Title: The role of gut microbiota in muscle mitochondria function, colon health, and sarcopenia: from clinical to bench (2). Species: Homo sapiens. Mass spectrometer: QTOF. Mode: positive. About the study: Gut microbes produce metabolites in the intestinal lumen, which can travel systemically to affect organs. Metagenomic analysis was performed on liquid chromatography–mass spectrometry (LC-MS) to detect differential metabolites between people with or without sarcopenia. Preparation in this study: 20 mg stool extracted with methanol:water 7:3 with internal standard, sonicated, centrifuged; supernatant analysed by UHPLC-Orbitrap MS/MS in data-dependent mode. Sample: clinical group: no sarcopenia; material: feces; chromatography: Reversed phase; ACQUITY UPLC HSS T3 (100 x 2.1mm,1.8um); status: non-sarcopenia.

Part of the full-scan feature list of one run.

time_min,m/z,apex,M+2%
11.13,448.342,3.9e2,-
11.13,551.262,3.6e2,-
11.13,629.499,3.3e2,-
11.14,323.294,4.8e2,-
11.16,545.401,7.0e2,-
11.17,679.418,7.5e2,-
11.18,563.264,1.1e3,-
11.19,356.315,5.4e2,-
11.20,501.376,1.2e3,-
11.21,265.253,4.4e2,-
11.21,633.454,3.8e2,-
11.21,556.441,2.5e2,-
11.22,413.324,9.2e2,-
11.22,337.271,6.3e2,-
11.22,589.428,4.9e2,-
11.22,379.280,3.7e2,-
11.22,427.355,3.3e2,-
11.23,535.270,1.2e3,-
11.23,553.279,1.1e3,-
11.23,552.272,1.0e3,-
11.23,483.380,4.1e2,-
11.24,569.275,5.4e2,-
11.25,468.389,2.9e2,-
11.26,364.342,3.5e2,-
11.27,195.123,3.6e2,-
11.27,151.096,3.5e2,-
11.27,600.416,9.7e2,-
11.27,227.126,4.2e2,-
11.28,512.415,3.1e2,-
11.28,445.367,2.8e2,-
11.30,408.368,1.2e3,-
11.31,394.352,3.9e2,-
11.32,382.330,3.3e2,-
11.32,369.297,2.9e2,-
11.34,429.335,5.0e2,-
11.34,239.148,3.5e2,-
11.36,263.237,2.9e2,-
11.36,351.229,2.7e2,-
11.37,253.253,5.4e2,-
11.37,565.280,8.5e2,-
11.37,556.441,3.0e2,-
11.40,404.315,3.0e2,-
11.41,227.125,8.6e2,-
11.42,443.276,5.3e2,-
11.42,591.259,9.4e2,-
11.42,438.321,5.8e2,-
11.42,185.115,4.8e2,-
11.42,94.041,4.8e2,-
11.42,297.279,2.5e2,-
11.42,529.888,2.5e2,-
11.43,415.321,7.9e2,-
11.44,370.332,8.3e2,-
11.44,403.282,5.6e2,-
11.44,87.044,3.0e2,-
11.46,790.245,3.4e2,-
11.51,567.294,6.2e2,-
11.52,370.310,5.9e2,-
11.52,399.308,2.4e2,-
11.53,430.331,5.5e2,-
11.54,165.091,6.3e2,-
11.54,468.389,2.9e2,-
11.55,425.305,8.3e2,-
11.55,442.352,5.5e2,-
11.57,685.433,2.6e2,-
11.58,396.347,1.3e3,-
11.59,663.453,5.5e2,-
11.59,417.335,3.0e2,-
11.60,455.314,1.1e3,-
11.62,185.115,3.7e2,-
11.62,341.305,5.1e2,-
11.62,456.327,4.2e2,-
11.63,447.306,1.1e3,-
11.63,227.126,7.0e2,-
11.63,461.287,4.6e2,-
11.63,94.041,4.0e2,-
11.68,395.313,6.7e2,-
11.68,613.443,3.1e2,-
11.70,485.359,1.1e3,-
11.70,445.367,1.1e3,-
11.70,631.489,2.6e2,-
11.71,334.310,5.8e2,-
11.71,628.462,3.4e2,-
11.71,529.888,3.0e2,-
11.71,501.374,2.8e2,-
11.71,158.964,4.1e2,-
11.73,584.471,2.5e2,-
11.75,303.268,4.5e2,-
11.76,469.328,1.1e3,-
11.76,429.335,7.6e2,-
11.81,393.297,5.0e2,-
11.82,425.341,2.9e2,-
11.83,490.389,3.9e2,-
11.83,587.465,3.3e2,-
11.84,628.462,3.5e2,-
11.86,627.458,8.7e2,-
11.91,512.414,2.6e2,-
11.92,429.336,1.1e3,-
11.93,284.295,5.6e2,-
11.94,629.473,3.5e2,-
11.96,430.339,3.9e2,-
